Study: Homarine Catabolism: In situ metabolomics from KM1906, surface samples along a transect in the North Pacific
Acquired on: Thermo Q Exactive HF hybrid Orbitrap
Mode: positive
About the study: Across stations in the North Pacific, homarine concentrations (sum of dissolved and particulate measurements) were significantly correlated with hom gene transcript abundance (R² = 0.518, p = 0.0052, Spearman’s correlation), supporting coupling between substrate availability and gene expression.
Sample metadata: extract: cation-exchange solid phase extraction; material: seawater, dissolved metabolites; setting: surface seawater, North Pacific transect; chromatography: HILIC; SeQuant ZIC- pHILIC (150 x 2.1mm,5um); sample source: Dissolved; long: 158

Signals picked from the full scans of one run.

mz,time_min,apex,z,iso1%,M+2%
402.885,18.75,3.4e4,-,-,-
392.960,18.75,2.1e4,-,-,-
266.915,18.75,1.9e4,-,-,-
60.058,18.83,1.8e4,-,-,-
195.088,18.88,1.9e4,-,-,-
304.937,18.88,1.7e4,-,-,-
379.901,18.89,1.5e4,-,-,-
303.903,18.91,1.9e4,-,-,-
111.039,18.91,1.6e4,-,-,-
362.929,18.94,1.9e4,-,-,-
93.045,18.94,1.5e4,-,-,-
384.403,18.94,1.5e4,-,-,-
395.920,18.95,3.7e4,-,-,-
322.910,18.97,8.0e4,-,-,-
157.122,18.97,1.6e4,-,-,-
84.045,19.00,1.8e4,-,-,-
216.160,19.00,1.7e4,-,-,-
140.107,19.00,1.5e4,-,-,-
457.879,19.02,2.5e4,-,-,-
159.022,19.02,2.2e4,-,-,-
137.057,19.02,2.1e4,-,-,-
236.898,19.02,1.6e4,-,-,-
97.051,19.03,2.4e4,-,-,-
122.060,19.03,1.7e4,-,-,-
322.867,19.03,1.6e4,-,-,-
261.121,19.06,1.8e4,-,-,-
70.041,19.08,2.1e4,-,-,-
231.159,19.08,1.9e4,-,-,-
127.087,19.09,1.9e4,-,-,-
99.067,19.11,2.2e4,-,-,-
103.087,19.11,2.1e4,-,-,-
226.937,19.13,1.5e4,-,-,-
473.897,19.14,2.0e4,-,-,-
480.860,19.16,1.6e4,-,-,-
159.149,19.17,1.6e4,-,-,-
111.092,19.20,1.1e5,-,-,-
174.113,19.20,2.0e4,-,-,-
218.895,19.20,1.6e4,-,-,-
198.950,19.20,1.6e4,-,-,-
421.873,19.23,1.6e4,-,-,-
93.070,19.27,1.7e4,-,-,-
129.091,19.28,1.9e4,-,-,-
240.142,19.28,1.6e4,-,-,-
313.983,19.30,2.8e4,-,-,-
404.859,19.30,1.8e4,-,-,-
136.076,19.30,1.6e4,-,-,-
101.035,19.33,1.7e4,-,-,-
75.094,19.33,1.5e4,-,-,-
250.892,19.37,1.7e4,-,-,-
198.950,19.37,1.6e4,-,-,-
422.869,19.39,5.1e4,-,-,-
381.880,19.39,1.9e4,-,-,-
144.081,19.42,1.8e4,-,-,-
266.915,19.42,1.8e4,-,-,-
89.108,19.44,4.8e4,-,-,-
420.332,19.44,2.1e4,-,-,-
215.164,19.44,1.5e4,-,-,-
234.077,19.47,6.9e4,-,-,-
124.041,19.48,2.1e4,-,-,-
149.117,19.48,1.7e4,-,-,-
67.042,19.48,1.7e4,-,-,-
231.159,19.50,1.6e4,-,-,-
502.881,19.56,2.4e4,-,-,-
209.154,19.56,1.6e4,-,-,-
123.081,19.56,1.6e4,-,-,-
151.097,19.56,1.6e4,-,-,-
212.212,19.58,1.7e4,-,-,-
313.983,19.59,2.9e4,-,-,-
244.191,19.61,5.1e4,-,-,-
373.947,19.61,1.8e4,-,-,-
100.040,19.61,1.8e4,-,-,-
265.177,19.61,1.6e4,-,-,-
111.039,19.64,1.5e4,-,-,-
334.090,19.66,2.6e4,-,-,-
367.094,19.66,1.6e4,-,-,-
140.107,19.66,1.6e4,-,-,-
96.045,19.67,9.0e4,-,-,-
95.061,19.67,7.9e4,-,-,-
85.051,19.67,7.9e4,-,-,-
96.056,19.67,6.9e4,-,-,-
159.022,19.67,6.9e4,-,-,-
120.056,19.67,5.4e4,-,-,-
127.073,19.67,4.9e4,-,-,-
137.057,19.67,4.8e4,-,-,-
69.045,19.67,4.6e4,-,-,-
156.991,19.67,2.6e4,-,-,-
106.066,19.67,2.3e4,-,-,-
106.972,19.67,2.2e4,-,-,-
121.051,19.67,2.2e4,-,-,-
127.062,19.67,1.8e4,-,-,-
185.154,19.67,1.8e4,-,-,-
322.867,19.67,1.7e4,-,-,-
97.040,19.69,7.9e4,-,-,-
211.062,19.69,2.1e4,-,-,-
105.070,19.69,1.8e4,-,-,-
108.045,19.69,1.8e4,-,-,-
136.062,19.70,2.6e4,-,-,-
84.045,19.70,1.7e4,-,-,-
186.149,19.70,1.6e4,-,-,-
123.056,19.72,3.9e4,-,-,-
